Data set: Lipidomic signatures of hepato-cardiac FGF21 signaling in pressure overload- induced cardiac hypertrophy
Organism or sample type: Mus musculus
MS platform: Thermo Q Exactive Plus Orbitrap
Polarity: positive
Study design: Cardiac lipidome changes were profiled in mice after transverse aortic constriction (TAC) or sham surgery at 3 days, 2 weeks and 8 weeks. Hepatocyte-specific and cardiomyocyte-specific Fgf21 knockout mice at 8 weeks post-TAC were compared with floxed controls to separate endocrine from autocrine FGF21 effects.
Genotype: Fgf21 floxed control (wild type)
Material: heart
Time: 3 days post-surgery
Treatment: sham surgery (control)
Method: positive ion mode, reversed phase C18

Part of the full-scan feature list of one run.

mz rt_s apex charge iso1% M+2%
834.8278 1027 2.7e5 1 59 -
908.8649 1028 1.1e6 1 63 -
950.9125 1028 4.1e5 - - -
1064.9918 1028 2.1e5 1 72 -
992.9586 1028 2.0e5 - - -
1091.0079 1028 8.8e4 - - -
994.9145 1029 1.1e6 1 67 25
1079.0102 1029 1.9e5 1 78 -
999.8704 1029 1.2e5 - - -
904.8701 1029 8.3e4 - - -
1010.9483 1030 3.7e5 - - -
1052.9935 1030 2.0e5 - - -
860.8435 1030 1.3e5 1 60 -
1065.9609 1031 1.0e5 - - -
886.8591 1031 7.7e4 - - -
1026.9430 1032 1.5e5 - - -
974.9116 1033 5.4e5 1 71 -
645.6185 1033 4.0e5 - - -
922.8807 1033 1.6e5 1 66 -
918.8856 1034 1.6e6 1 59 22
970.9168 1034 1.6e6 1 73 29
892.8700 1034 1.3e6 1 65 -
986.9484 1034 8.3e5 1 72 -
619.6030 1034 7.6e5 - - -
1014.9787 1034 6.2e5 1 67 -
960.9330 1034 5.6e5 1 69 -
1012.9638 1034 5.5e5 1 73 -
934.9172 1034 5.1e5 - - -
1028.9947 1034 5.0e5 1 71 -
1000.9272 1034 4.7e5 1 68 -
962.9466 1034 3.9e5 - - -
1040.9948 1034 3.5e5 1 78 -
1002.9792 1034 3.2e5 1 69 -
1055.0103 1034 3.0e5 - - -
948.8961 1034 2.9e5 1 72 -
923.8412 1034 1.4e5 - - -
991.9433 1034 1.1e5 - - -
596.5983 1036 7.1e4 - - -
1014.9436 1037 1.2e6 1 72 -
1020.9325 1037 7.6e5 1 75 -
1056.9912 1037 4.3e5 1 72 -
1085.0217 1037 2.4e5 1 75 -
562.4031 1037 7.6e4 - - -
994.9173 1038 6.2e5 1 69 -
1040.9589 1038 3.0e5 1 71 -
1099.0378 1038 2.2e5 1 83 -
1064.9942 1038 1.6e5 1 80 -
993.8837 1038 1.0e5 - - -
988.9281 1039 1.5e6 1 70 22
962.9126 1039 7.2e5 1 68 24
1030.9758 1039 4.8e5 1 77 45
1073.0221 1039 3.2e5 1 78 -
1004.9602 1039 2.8e5 - - -
1048.9620 1039 1.1e5 1 82 -
1022.9467 1040 3.2e5 1 74 28
936.8968 1040 3.0e5 1 60 -
862.8596 1040 3.0e5 1 68 -
1006.9747 1040 9.6e4 - - -
997.9361 1043 2.0e5 - - -
1038.9795 1043 1.1e5 1 82 -
1002.9432 1045 2.6e5 1 72 -
946.9169 1046 1.2e6 1 69 22
988.9643 1046 5.5e5 1 67 -
998.9483 1046 3.7e5 1 70 -
1016.9943 1046 3.6e5 1 66 -
1031.0105 1046 3.0e5 1 69 -
673.6499 1046 2.8e5 1 50 -
976.9275 1046 1.7e5 1 62 -
1028.9588 1046 1.4e5 - - -
920.9011 1047 1.1e6 1 63 -
972.9326 1047 8.6e5 1 71 25
647.6342 1047 5.7e5 - - -
962.9485 1047 4.5e5 1 75 -
1014.9799 1047 2.9e5 1 78 -
1004.9951 1047 2.6e5 - - -
1057.0263 1047 1.8e5 1 69 -
951.9148 1047 8.7e4 - - -
430.3161 1048 1.7e5 - - -
666.6876 1048 8.8e4 - - -
1042.9747 1049 2.8e5 1 73 -
1085.0227 1049 1.0e5 1 66 -
1127.0691 1049 8.7e4 - - -
1016.9591 1050 5.3e5 1 75 24
1101.0534 1050 1.3e5 1 72 -
1087.0372 1050 1.2e5 1 78 -
1237.1975 1050 9.9e4 - - -
1059.0068 1051 2.1e5 1 77 -
1022.9481 1051 1.9e5 1 68 -
990.9434 1052 3.0e5 1 66 -
1032.9916 1052 1.2e5 - - -
1051.9839 1053 9.6e4 - - -
890.8910 1054 6.8e5 1 62 -
1024.9633 1055 1.1e5 - - -
1030.9748 1056 1.2e5 1 72 -
1016.9961 1057 1.7e5 1 72 -
974.9483 1058 3.4e5 1 75 -
1262.1762 1058 1.3e5 - - -
676.6720 1058 1.1e5 - - -
1059.0423 1058 1.0e5 - - -
1045.0250 1058 9.4e4 1 94 -
948.9326 1059 3.7e5 1 70 -
1000.9642 1059 2.4e5 1 65 24
990.9801 1059 1.8e5 1 72 -
675.6659 1059 1.1e5 - - -
1033.0266 1059 1.0e5 1 73 -
1043.0116 1059 1.0e5 1 79 -
430.3890 1060 1.0e5 - - -
1277.1670 1060 7.0e5 1 90 46
452.3217 1060 7.5e4 - - -
388.2690 1061 3.7e5 - - -
1044.9895 1061 3.6e5 1 70 -
402.2847 1061 2.8e5 - - -
362.2530 1061 2.4e5 - - -
390.2846 1061 2.3e5 - - -
778.5902 1061 2.0e5 1 44 -
1238.2099 1061 1.0e5 - - -
418.3161 1061 1.0e5 - - -
378.2121 1061 9.6e4 - - -
786.7006 1061 9.5e4 - - -
506.3690 1061 8.9e4 - - -
458.4204 1061 8.8e4 - - -
360.2748 1061 8.4e4 - - -
578.3901 1061 8.2e4 - - -
472.2908 1061 8.1e4 - - -
512.5041 1061 7.9e4 - - -
416.3004 1062 2.2e5 1 23 -
358.2587 1062 2.0e5 - - -
1071.0055 1062 1.5e5 1 68 -
638.6562 1062 1.1e5 - - -
308.1854 1062 8.4e4 - - -
446.3477 1062 8.2e4 - - -
544.3849 1062 7.5e4 - - -
406.2435 1062 7.5e4 - - -
419.2833 1062 7.3e4 - - -
596.5980 1062 7.2e4 - - -
278.1748 1062 7.1e4 - - -
516.3171 1062 7.0e4 - - -
318.2271 1063 8.1e4 - - -
1123.0379 1064 3.9e5 1 79 -
1173.0526 1064 1.0e5 - - -
1028.9946 1067 8.9e4 - - -
1002.9794 1069 1.4e5 1 72 -
1073.0216 1072 8.1e4 - - -
1125.0527 1074 4.8e5 1 74 -
1099.0368 1074 2.0e5 - - -
372.2376 1074 1.1e5 - - -
187.1440 1074 7.8e4 - - -
1151.0683 1075 3.9e5 1 91 -
500.3222 1075 8.3e4 - - -
488.3007 1075 7.6e4 - - -
1177.0831 1076 7.3e4 - - -
1291.1828 1079 3.9e5 1 98 -
1153.0843 1083 3.6e5 1 87 -
1127.0685 1083 2.0e5 1 70 -
1195.1321 1083 1.3e5 - - -
1179.0997 1085 1.6e5 - - -
1399.3131 1086 3.3e5 1 103 -
408.2535 1089 8.0e4 - - -
269.2472 1089 7.1e4 - - -
722.5276 1091 2.9e5 - - -
1181.1155 1093 2.0e5 1 84 -
1155.1001 1093 1.4e5 1 97 -
614.4843 1093 1.3e5 - - -
234.1487 1094 7.6e4 - - -
661.4929 1097 8.6e4 - - -
227.2005 1098 7.8e4 - - -
235.1691 1100 7.2e4 - - -
1183.1311 1101 1.0e5 1 93 -
479.3926 1101 9.7e4 - - -
209.1172 1101 7.4e4 - - -
590.4265 1102 1.5e5 - - -
516.3531 1103 1.1e5 - - -
546.3638 1103 1.1e5 - - -
374.2169 1103 8.4e4 - - -
462.3059 1104 2.7e5 - - -
428.3006 1104 1.2e5 - - -
736.5432 1104 8.9e4 - - -
428.3370 1104 7.5e4 - - -
604.4060 1104 7.4e4 - - -
512.4160 1106 1.3e5 - - -
518.3690 1106 1.3e5 - - -
532.3848 1106 9.3e4 - - -
478.3891 1106 3.0e5 - - -
450.3576 1106 1.2e5 - - -
193.1223 1107 9.9e4 - - -
600.4687 1107 8.9e4 - - -
490.3012 1110 9.8e4 - - -
168.1018 1111 1.5e5 - - -
434.3110 1111 2.3e5 - - -
460.3267 1111 2.2e5 1 26 -
474.3801 1111 1.2e5 - - -
244.1905 1111 8.8e4 - - -
330.2643 1111 8.4e4 - - -
515.4161 1111 7.3e4 - - -
526.4316 1112 2.0e5 - - -
723.5309 1112 1.5e5 - - -
187.1053 1112 7.6e4 - - -
704.5157 1113 1.9e5 - - -
404.3004 1113 1.5e5 - - -
160.0863 1113 7.9e4 - - -
534.3277 1114 7.5e4 - - -
518.3323 1115 1.3e5 - - -
488.3581 1115 1.3e5 - - -
472.3564 1115 1.0e5 - - -
396.4562 1115 1.0e5 - - -
576.3746 1115 9.5e4 - - -
792.5703 1116 7.9e4 - - -
341.3044 1116 1.4e5 - - -
573.4405 1116 1.1e5 - - -
484.3843 1117 3.9e5 - - -
486.3556 1117 3.6e5 1 26 -
500.3712 1117 2.5e5 1 26 -
458.3409 1117 1.0e5 - - -
447.3145 1117 8.2e4 - - -
388.3055 1117 8.0e4 - - -
562.3589 1118 8.7e4 - - -
219.1379 1118 8.0e4 - - -
699.5960 1118 7.2e4 - - -
440.3579 1119 3.3e5 - - -
370.2584 1119 1.4e5 - - -
195.1379 1119 1.1e5 - - -
267.1589 1119 1.0e5 - - -
165.0910 1119 8.7e4 - - -
665.4604 1119 7.6e4 - - -
526.2931 1120 1.5e5 - - -
356.2430 1120 1.5e5 - - -
237.1484 1120 9.3e4 - - -
501.3996 1120 9.0e4 - - -
517.3357 1120 8.5e4 - - -
564.3745 1120 8.3e4 - - -
226.1800 1120 1.8e5 - - -
432.3319 1120 1.0e5 - - -
560.3793 1120 1.0e5 - - -
540.5354 1120 8.2e4 - - -
350.2533 1120 7.4e4 - - -
779.5934 1120 7.0e4 - - -
528.4109 1121 3.8e5 - - -
616.4634 1121 3.1e5 - - -
502.3738 1121 1.5e5 - - -
534.3637 1121 1.1e5 - - -
634.4529 1121 1.1e5 - - -
392.2871 1121 1.0e5 - - -
197.1172 1121 8.5e4 - - -
548.3431 1121 8.4e4 - - -
618.4217 1121 7.1e4 - - -
238.2123 1122 2.4e5 - - -
171.1015 1122 7.4e4 - - -
441.3718 1122 7.3e4 - - -
255.1588 1122 7.2e4 - - -
658.5108 1123 8.0e4 - - -
389.2728 1123 7.6e4 - - -
487.3929 1124 7.8e5 - - -
516.3322 1124 2.6e5 - - -
478.3376 1124 1.1e5 - - -
418.2435 1124 8.2e4 - - -
283.1539 1124 7.0e4 - - -
515.4244 1125 9.3e5 1 34 -
529.4400 1125 4.3e5 1 37 -
660.4895 1125 2.6e5 - - -
400.2691 1125 1.6e5 - - -
492.4047 1125 1.3e5 - - -
532.3484 1125 1.1e5 - - -
529.4144 1125 1.1e5 - - -
416.2148 1125 9.8e4 - - -
678.4792 1125 8.8e4 - - -
574.3952 1125 7.6e4 - - -
530.3329 1125 7.1e4 - - -
540.4475 1126 1.1e5 - - -
339.3445 1126 1.1e5 - - -
455.3877 1126 8.7e4 - - -
500.3589 1126 8.3e4 - - -
764.5747 1127 1.6e6 - - -
290.1595 1127 1.2e5 - - -
548.3795 1127 1.2e5 - - -
167.1066 1127 9.1e4 - - -
462.3424 1127 8.9e4 - - -
442.3163 1127 8.9e4 - - -
336.2006 1127 8.3e4 - - -
486.3064 1127 7.9e4 - - -
488.3960 1127 2.5e5 - - -
252.2279 1127 2.5e5 - - -
376.2689 1127 2.3e5 - - -
490.3374 1127 2.3e5 - - -
386.2535 1127 1.7e5 - - -
320.2064 1127 1.6e5 - - -
504.3162 1127 1.0e5 - - -
414.3213 1127 9.7e4 - - -
584.4737 1127 9.1e4 - - -
338.3410 1128 4.3e5 - - -
408.2953 1128 1.4e5 - - -
414.2848 1128 1.2e5 - - -
227.1276 1128 1.1e5 - - -
263.0813 1128 9.1e4 - - -
705.5188 1128 7.9e4 - - -
253.1432 1128 7.2e4 - - -
572.4371 1129 3.6e5 - - -
473.3772 1129 3.2e5 - - -
376.2325 1129 2.1e5 - - -
488.3218 1129 1.6e5 - - -
183.1015 1129 1.4e5 - - -
329.2473 1129 1.3e5 - - -
543.4557 1129 1.1e5 - - -
617.4667 1129 1.0e5 - - -
256.2632 1129 8.9e4 - - -
459.3614 1129 8.8e4 - - -
348.2012 1129 7.8e4 - - -
490.3739 1129 7.0e4 - - -
501.4085 1130 1.1e6 1 33 -
315.2311 1130 1.7e5 - - -
486.3432 1130 1.4e5 - - -
266.2436 1130 1.3e5 - - -
384.2743 1130 9.6e4 - - -
648.4621 1130 9.4e4 - - -
522.3640 1130 8.5e4 - - -
441.3616 1130 8.2e4 - - -
374.2897 1131 9.0e4 - - -
400.3056 1131 8.9e4 - - -
612.5567 1131 8.6e4 - - -
476.2855 1131 8.4e4 - - -
765.5780 1132 8.5e5 - - -
372.2740 1132 1.8e5 - - -
386.2899 1132 1.3e5 - - -
485.3879 1132 1.2e5 - - -
432.2381 1132 1.0e5 - - -
155.1066 1132 9.1e4 - - -
433.2989 1132 7.5e4 - - -
400.3420 1132 7.3e4 - - -
476.3583 1132 7.1e4 - - -
504.3530 1133 1.8e5 - - -
153.0909 1133 1.3e5 - - -
334.1847 1133 1.1e5 - - -
388.2328 1133 9.1e4 - - -
181.1222 1133 8.8e4 - - -
170.1175 1133 8.2e4 - - -
590.3903 1133 8.0e4 - - -
392.2276 1133 7.6e4 - - -
211.1935 1134 1.3e6 1 12 35
418.2796 1134 3.8e5 - - -
546.4003 1134 1.7e5 - - -
445.1199 1134 1.0e5 - - -
272.1853 1134 9.9e4 - - -
250.1436 1134 7.8e4 - - -
456.3319 1134 7.3e4 - - -
536.3434 1134 7.2e4 - - -
225.2091 1134 1.4e6 1 14 34
239.2246 1134 5.9e5 1 14 35
556.4423 1134 1.1e5 - - -
425.4907 1135 2.0e5 - - -
748.5424 1135 1.5e5 - - -
466.4104 1136 8.0e4 - - -
422.3838 1136 7.6e4 - - -
167.1178 1137 3.3e5 - - -
286.3100 1137 2.9e5 1 19 -
429.2892 1137 1.7e5 - - -
169.1335 1137 1.1e5 - - -
195.1855 1137 1.1e5 - - -
245.1646 1137 1.0e5 - - -
246.2426 1137 9.8e4 - - -
329.1050 1137 8.3e4 - - -
346.3098 1138 1.0e6 1 27 -
368.4246 1138 7.4e5 - - -
473.2643 1138 5.2e5 1 29 -
374.3410 1138 4.9e5 - - -
348.3254 1138 3.9e5 - - -
229.2272 1138 2.7e5 - - -
230.2476 1138 2.7e5 - - -
326.3782 1138 2.7e5 - - -
176.1281 1138 2.5e5 - - -
298.3463 1138 2.2e5 - - -
270.3151 1138 2.1e5 - - -
258.2788 1138 2.0e5 - - -
443.3049 1138 1.7e5 - - -
376.3568 1138 1.7e5 - - -
550.6287 1138 1.7e5 1 47 -
346.3465 1138 1.3e5 - - -
185.1648 1138 1.3e5 - - -
343.2949 1138 1.2e5 - - -
415.2734 1138 1.0e5 - - -
276.2681 1138 8.8e4 - - -
243.0190 1138 8.4e4 - - -
298.2219 1138 8.4e4 - - -
157.1699 1138 8.3e4 - - -
342.2478 1138 7.8e4 - - -
520.3320 1138 7.4e4 - - -
721.5063 1138 7.3e4 - - -
514.5344 1139 1.1e6 1 37 -
486.5029 1139 1.0e6 1 36 -
458.4715 1139 7.4e5 1 30 -
242.2839 1139 3.9e5 1 19 -
542.5661 1139 2.9e5 1 43 -
180.1018 1139 2.8e5 - - -
284.3308 1139 2.6e5 - - -
228.1048 1139 2.4e5 - - -
228.2683 1139 1.8e5 - - -
251.1963 1139 1.7e5 - - -
176.1392 1139 1.6e5 - - -
256.2996 1139 1.1e5 - - -
400.3784 1139 9.3e4 - - -
236.1643 1139 9.1e4 - - -
312.3618 1139 8.9e4 - - -
